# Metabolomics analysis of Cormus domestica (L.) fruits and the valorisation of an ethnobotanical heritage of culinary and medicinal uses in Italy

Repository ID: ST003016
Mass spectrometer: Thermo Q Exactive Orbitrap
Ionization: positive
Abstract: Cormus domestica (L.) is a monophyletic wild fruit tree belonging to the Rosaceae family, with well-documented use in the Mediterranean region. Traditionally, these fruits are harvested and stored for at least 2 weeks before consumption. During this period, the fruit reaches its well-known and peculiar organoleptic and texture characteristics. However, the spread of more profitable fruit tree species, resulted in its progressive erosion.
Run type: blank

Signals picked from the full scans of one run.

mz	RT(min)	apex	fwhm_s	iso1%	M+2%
265.1409	8.92	8.2e5	5	-	-
255.1353	8.93	2.7e5	2	-	-
127.0748	8.93	2.8e5	3	-	-
115.0388	8.95	4.0e5	10	-	-
198.1851	8.95	1.1e6	3	-	-
143.0339	8.95	3.5e5	5	-	-
243.1953	8.95	3.3e5	6	-	-
329.2085	8.95	3.3e5	4	-	-
306.2060	8.95	2.7e5	2	-	-
265.1773	8.96	1.4e6	5	15	-
220.1670	8.96	7.6e5	3	-	-
347.1252	8.96	6.9e5	3	-	-
257.2109	8.96	5.2e5	5	-	-
209.1898	8.96	5.1e5	3	-	-
223.2054	8.96	3.8e5	3	-	-
221.1172	8.96	1.4e6	3	-	-
294.2063	8.96	1.2e6	3	-	-
191.1793	8.96	6.5e5	3	-	-
331.1878	8.96	6.0e5	3	-	-
309.2051	8.96	5.8e5	3	-	-
336.2530	8.96	5.1e5	2	-	-
149.0184	8.96	3.8e5	5	-	-
315.1354	8.96	3.4e5	2	-	-
265.1563	8.96	3.2e5	2	-	-
116.9901	8.96	3.1e5	17	-	-
321.2035	8.96	3.0e5	21	-	-
273.1459	8.96	2.9e5	4	-	-
285.1307	8.96	2.7e5	3	-	-
322.2372	8.96	2.7e5	2	-	-
259.1304	8.97	9.5e5	3	-	-
283.1879	8.97	4.9e5	4	-	-
203.1066	8.97	3.6e5	2	-	-
315.1565	8.98	5.2e5	3	-	-
319.2243	8.99	3.5e5	5	-	-
311.1616	9.00	1.2e6	3	19	-
289.1789	9.00	7.8e5	6	21	-
325.1620	9.00	4.6e5	3	-	-
398.3111	9.00	4.2e5	2	-	-
241.1558	9.01	2.6e5	2	-	-
275.1165	9.02	7.0e5	3	-	-
263.1616	9.02	6.3e5	5	-	-
285.1037	9.02	6.0e5	3	-	-
277.1099	9.02	5.7e5	3	-	-
261.1373	9.02	4.8e5	3	-	-
291.1567	9.02	3.6e5	5	-	-
287.1005	9.02	3.3e5	2	-	-
229.1110	9.02	3.2e5	2	-	-
259.1667	9.03	1.6e6	3	17	-
269.1721	9.04	1.3e6	3	15	-
209.1535	9.04	9.8e5	3	-	-
231.1352	9.04	7.3e5	2	-	-
221.1508	9.04	6.0e5	4	-	-
265.1562	9.04	4.9e5	3	-	-
297.1460	9.04	3.4e5	3	-	-
325.1983	9.05	2.3e6	3	-	-
191.1792	9.05	8.4e5	3	-	-
209.1897	9.05	6.7e5	3	-	-
153.1272	9.05	6.2e5	4	-	-
320.2431	9.05	3.4e5	2	-	-
200.2008	9.05	2.9e5	5	-	-
181.1585	9.05	2.9e5	9	-	-
452.8701	9.05	5.8e5	3	-	-
135.1166	9.05	5.6e5	3	-	-
454.8667	9.05	5.2e5	3	-	-
229.2272	9.05	4.6e5	2	-	-
223.2053	9.05	4.4e5	3	-	-
450.8731	9.05	3.3e5	2	-	-
312.1648	9.05	2.7e5	2	-	-
145.0494	9.06	2.1e6	5	-	-
335.1826	9.06	7.1e5	3	-	-
285.1459	9.06	3.1e5	4	-	-
265.2136	9.06	2.9e5	8	-	-
221.1897	9.07	1.1e6	3	-	-
169.0860	9.07	3.2e5	12	-	-
383.1670	9.07	2.7e5	2	-	-
143.0335	9.07	3.8e5	1	-	-
241.1770	9.08	6.8e5	3	-	-
261.1824	9.08	6.1e5	5	-	-
343.2089	9.08	4.1e5	3	-	-
225.1820	9.09	4.5e5	13	-	-
188.1643	9.09	2.8e5	3	-	-
127.0749	9.09	2.9e5	4	-	-
293.2086	9.10	8.3e5	3	-	-
259.1303	9.10	6.4e5	3	-	-
292.2245	9.10	6.0e5	5	-	-
336.1415	9.10	3.1e5	3	-	-
145.0494	9.11	1.9e6	4	-	-
267.1565	9.11	1.6e6	3	12	-
245.1745	9.11	5.1e5	3	-	-
115.0388	9.11	4.0e5	3	-	-
192.9797	9.11	3.4e5	134	-	-
320.2430	9.11	3.4e5	3	-	-
272.2582	9.12	4.6e5	2	-	-
283.2244	9.12	3.4e5	13	-	-
349.0598	9.13	1.3e6	3	24	-
327.0778	9.14	8.6e5	3	-	-
267.1929	9.15	7.7e5	7	-	-
115.0387	9.15	3.4e5	3	-	-
379.1149	9.15	3.1e5	2	-	-
257.1510	9.15	2.7e5	3	-	-
